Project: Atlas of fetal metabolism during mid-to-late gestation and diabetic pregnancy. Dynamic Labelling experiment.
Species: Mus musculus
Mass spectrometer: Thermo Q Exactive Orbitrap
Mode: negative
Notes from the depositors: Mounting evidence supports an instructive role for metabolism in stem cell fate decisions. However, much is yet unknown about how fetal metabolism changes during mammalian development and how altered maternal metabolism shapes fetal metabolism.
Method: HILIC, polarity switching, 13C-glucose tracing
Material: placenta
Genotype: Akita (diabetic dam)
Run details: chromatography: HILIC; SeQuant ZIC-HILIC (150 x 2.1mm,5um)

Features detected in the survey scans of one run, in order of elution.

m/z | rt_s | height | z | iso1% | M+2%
233.006 | 371 | 4.0e5 | - | - | -
170.044 | 371 | 3.8e5 | - | - | -
71.012 | 371 | 3.3e5 | - | - | -
469.202 | 371 | 3.0e5 | - | - | -
362.085 | 371 | 3.0e5 | - | - | -
184.984 | 371 | 2.9e5 | - | - | -
195.057 | 371 | 2.7e5 | - | - | -
199.000 | 371 | 2.6e5 | - | - | -
296.977 | 371 | 2.6e5 | - | - | -
203.102 | 371 | 2.5e5 | - | - | -
362.949 | 371 | 2.2e5 | - | - | -
130.049 | 371 | 2.2e5 | - | - | -
101.023 | 374 | 1.7e7 | 1 | 4 | -
158.117 | 374 | 1.6e6 | 1 | 8 | -
298.113 | 374 | 9.4e5 | - | - | -
142.997 | 374 | 7.4e5 | - | - | -
292.066 | 374 | 4.7e5 | - | - | -
99.044 | 374 | 4.1e5 | - | - | -
258.037 | 374 | 3.7e5 | - | - | -
331.071 | 374 | 3.6e5 | - | - | -
179.055 | 374 | 3.3e5 | - | - | -
144.101 | 374 | 2.5e5 | - | - | -
118.050 | 377 | 1.7e7 | 1 | 4 | -
263.994 | 377 | 2.8e6 | 1 | 6 | -
285.112 | 377 | 2.4e6 | - | - | -
281.021 | 377 | 1.7e6 | - | - | -
79.956 | 377 | 1.1e6 | - | - | -
248.020 | 377 | 5.6e5 | - | - | -
74.023 | 377 | 5.3e5 | - | - | -
72.008 | 377 | 4.2e5 | - | - | -
165.039 | 377 | 4.2e5 | - | - | -
401.906 | 377 | 3.7e5 | - | - | -
288.119 | 377 | 3.5e5 | - | - | -
363.950 | 377 | 2.1e5 | - | - | -
319.960 | 377 | 2.1e5 | - | - | -
410.126 | 379 | 3.2e6 | - | - | -
223.962 | 379 | 1.7e6 | 1 | 3 | 7
106.979 | 379 | 8.8e5 | - | - | -
448.082 | 379 | 5.0e5 | - | - | -
123.997 | 379 | 2.7e5 | - | - | -
433.112 | 379 | 2.5e5 | - | - | -
123.990 | 379 | 2.2e5 | - | - | -
124.006 | 382 | 4.2e8 | 1 | 2 | 5
286.977 | 382 | 3.0e7 | 1 | 4 | 12
249.021 | 382 | 6.8e6 | - | - | -
271.003 | 382 | 5.1e6 | 1 | 4 | 9
179.972 | 382 | 3.9e6 | 1 | 3 | 6
79.956 | 382 | 3.4e6 | - | - | -
125.005 | 382 | 2.8e6 | - | - | -
537.005 | 382 | 2.1e6 | - | - | -
449.947 | 382 | 1.7e6 | - | - | -
574.961 | 382 | 1.5e6 | - | - | -
342.943 | 382 | 9.6e5 | - | - | -
202.988 | 382 | 8.6e5 | - | - | -
424.888 | 382 | 7.8e5 | - | - | -
163.998 | 382 | 7.8e5 | - | - | -
505.913 | 382 | 6.5e5 | - | - | -
251.017 | 382 | 6.2e5 | - | - | -
451.943 | 382 | 3.8e5 | - | - | -
408.914 | 382 | 3.5e5 | - | - | -
326.969 | 382 | 3.5e5 | - | - | -
335.094 | 382 | 3.0e5 | - | - | -
587.858 | 382 | 2.7e5 | - | - | -
489.939 | 382 | 2.7e5 | - | - | -
298.023 | 382 | 2.2e5 | - | - | -
426.886 | 382 | 2.2e5 | - | - | -
507.910 | 382 | 2.0e5 | - | - | -
125.003 | 385 | 1.2e6 | - | - | -
261.919 | 385 | 9.9e5 | - | - | -
317.885 | 385 | 6.0e5 | - | - | -
157.035 | 385 | 4.6e5 | - | - | -
320.006 | 385 | 4.1e5 | - | - | -
124.021 | 385 | 4.0e5 | - | - | -
123.992 | 385 | 3.4e5 | - | - | -
480.855 | 385 | 3.1e5 | - | - | -
316.033 | 385 | 3.0e5 | - | - | -
361.875 | 385 | 2.8e5 | - | - | -
301.911 | 385 | 2.6e5 | - | - | -
245.944 | 385 | 2.5e5 | - | - | -
399.830 | 388 | 4.8e5 | - | - | -
97.003 | 388 | 3.0e5 | - | - | -
383.856 | 388 | 2.5e5 | - | - | -
154.061 | 391 | 8.7e6 | 1 | 6 | 1
236.860 | 391 | 4.1e6 | 1 | 2 | -
181.070 | 391 | 1.6e6 | 1 | 6 | -
192.017 | 391 | 9.8e5 | - | - | -
292.827 | 391 | 5.3e5 | - | - | -
175.014 | 391 | 2.2e5 | - | - | -
175.023 | 394 | 5.5e7 | 1 | 7 | 1
115.002 | 394 | 6.4e6 | 1 | 4 | -
220.886 | 394 | 1.5e6 | - | - | -
174.016 | 394 | 1.5e6 | - | - | -
87.007 | 394 | 6.8e5 | - | - | -
276.853 | 394 | 3.7e5 | - | - | -
374.772 | 394 | 2.2e5 | - | - | -
222.884 | 394 | 2.0e5 | - | - | -
346.055 | 401 | 1.3e7 | 1 | 10 | 2
195.050 | 401 | 5.5e6 | 1 | 6 | 1
384.010 | 401 | 1.4e6 | - | - | -
368.036 | 401 | 3.0e5 | - | - | -
233.006 | 401 | 2.7e5 | - | - | -
134.046 | 401 | 2.6e5 | - | - | -
421.966 | 401 | 2.5e5 | - | - | -
169.001 | 404 | 5.6e5 | - | - | -
183.016 | 407 | 4.9e6 | 1 | 6 | 7
131.045 | 407 | 3.8e6 | 1 | 4 | -
167.042 | 407 | 1.4e6 | 1 | 5 | 3
113.034 | 407 | 8.8e5 | - | - | -
114.018 | 407 | 4.5e5 | - | - | -
238.983 | 407 | 4.4e5 | - | - | -
239.076 | 407 | 3.2e5 | - | - | -
320.929 | 407 | 3.1e5 | - | - | -
223.009 | 407 | 2.3e5 | - | - | -
304.955 | 407 | 2.1e5 | - | - | -
145.060 | 411 | 3.7e7 | 1 | 7 | 3
324.092 | 411 | 1.3e7 | 1 | 12 | 2
540.052 | 411 | 4.8e6 | 1 | 18 | 4
662.099 | 411 | 4.6e6 | 1 | 25 | 6
127.050 | 411 | 4.4e6 | 1 | 6 | 3
130.049 | 411 | 1.8e6 | 1 | 6 | 9
325.124 | 411 | 1.4e6 | 1 | 16 | 8
116.034 | 411 | 1.3e6 | - | - | -
362.048 | 411 | 1.0e6 | - | - | -
578.007 | 411 | 7.6e5 | 1 | 19 | 11
125.034 | 411 | 4.2e5 | 1 | 6 | -
331.144 | 411 | 3.7e5 | - | - | -
242.006 | 411 | 3.0e5 | - | - | -
329.086 | 411 | 2.6e5 | - | - | -
146.057 | 411 | 2.4e5 | - | - | -
148.070 | 411 | 2.4e5 | - | - | -
73.568 | 411 | 2.2e5 | - | - | -
385.145 | 411 | 2.2e5 | - | - | -
286.059 | 414 | 3.2e6 | 1 | 10 | 4
166.016 | 414 | 8.4e5 | - | - | -
292.079 | 414 | 7.1e5 | - | - | -
236.076 | 414 | 6.8e5 | - | - | -
179.055 | 414 | 6.7e5 | 1 | 11 | -
161.044 | 414 | 5.2e5 | 1 | 8 | -
91.049 | 414 | 3.5e5 | - | - | -
186.039 | 414 | 3.0e5 | - | - | -
306.075 | 417 | 3.2e6 | 1 | 10 | 4
94.979 | 417 | 2.5e6 | - | - | -
108.011 | 417 | 2.3e6 | - | - | -
288.075 | 417 | 5.5e5 | 1 | 11 | -
188.055 | 417 | 5.0e5 | - | - | -
344.031 | 417 | 2.9e5 | - | - | -
146.044 | 423 | 4.3e7 | 1 | 8 | 3
128.034 | 423 | 1.1e7 | 1 | 7 | 4
102.055 | 423 | 6.6e6 | 1 | 11 | -
88.039 | 423 | 5.0e6 | 1 | 4 | -
184.000 | 423 | 3.7e6 | 1 | 7 | 7
168.026 | 423 | 1.8e6 | 1 | 8 | 6
149.054 | 423 | 2.9e5 | - | - | -
412.030 | 423 | 2.7e5 | - | - | -
331.054 | 423 | 2.6e5 | - | - | -
171.005 | 426 | 1.1e7 | 1 | 3 | -
256.095 | 426 | 2.6e6 | 1 | 8 | -
197.021 | 426 | 2.0e6 | 1 | 5 | -
318.095 | 426 | 2.0e6 | 1 | 10 | -
403.147 | 426 | 4.9e5 | - | - | -
226.047 | 426 | 4.6e5 | - | - | -
208.961 | 426 | 4.4e5 | - | - | -
152.994 | 426 | 3.6e5 | - | - | -
315.070 | 426 | 3.1e5 | - | - | -
146.038 | 426 | 2.7e5 | - | - | -
299.096 | 426 | 2.1e5 | - | - | -
88.039 | 429 | 7.8e6 | 1 | 3 | -
367.104 | 429 | 3.2e6 | 1 | 18 | 8
130.061 | 429 | 3.0e6 | 1 | 4 | -
98.006 | 429 | 2.4e6 | 1 | 3 | 4
373.124 | 429 | 1.5e6 | 1 | 10 | 7
387.164 | 429 | 1.1e6 | 1 | 14 | -
168.017 | 429 | 1.0e6 | - | - | -
242.079 | 429 | 9.1e5 | 1 | 7 | -
366.107 | 429 | 7.8e5 | - | - | -
113.023 | 429 | 6.8e5 | - | - | -
152.043 | 429 | 6.3e5 | - | - | -
321.129 | 429 | 4.0e5 | 1 | 13 | -
192.987 | 429 | 3.6e5 | - | - | -
372.129 | 429 | 2.9e5 | - | - | -
299.086 | 429 | 2.7e5 | - | - | -
125.016 | 432 | 7.9e6 | 1 | 5 | 4
94.979 | 432 | 2.6e6 | - | - | -
104.034 | 432 | 2.4e6 | 1 | 3 | -
191.018 | 432 | 1.3e6 | 1 | 6 | -
110.984 | 432 | 1.3e6 | - | - | -
87.007 | 432 | 1.1e6 | 1 | 4 | -
78.958 | 432 | 1.1e6 | - | - | -
228.080 | 432 | 9.9e5 | 1 | 9 | 4
215.032 | 432 | 5.4e5 | 1 | 10 | 32
310.125 | 432 | 4.1e5 | - | - | -
284.098 | 432 | 3.5e5 | 1 | 15 | -
267.071 | 432 | 3.3e5 | 1 | 11 | -
85.028 | 432 | 3.2e5 | - | - | -
283.113 | 432 | 3.0e5 | - | - | -
169.006 | 432 | 3.0e5 | - | - | -
112.050 | 432 | 2.9e5 | - | - | -
111.007 | 432 | 2.6e5 | - | - | -
71.012 | 432 | 2.6e5 | - | - | -
214.047 | 435 | 6.3e6 | 1 | 5 | -
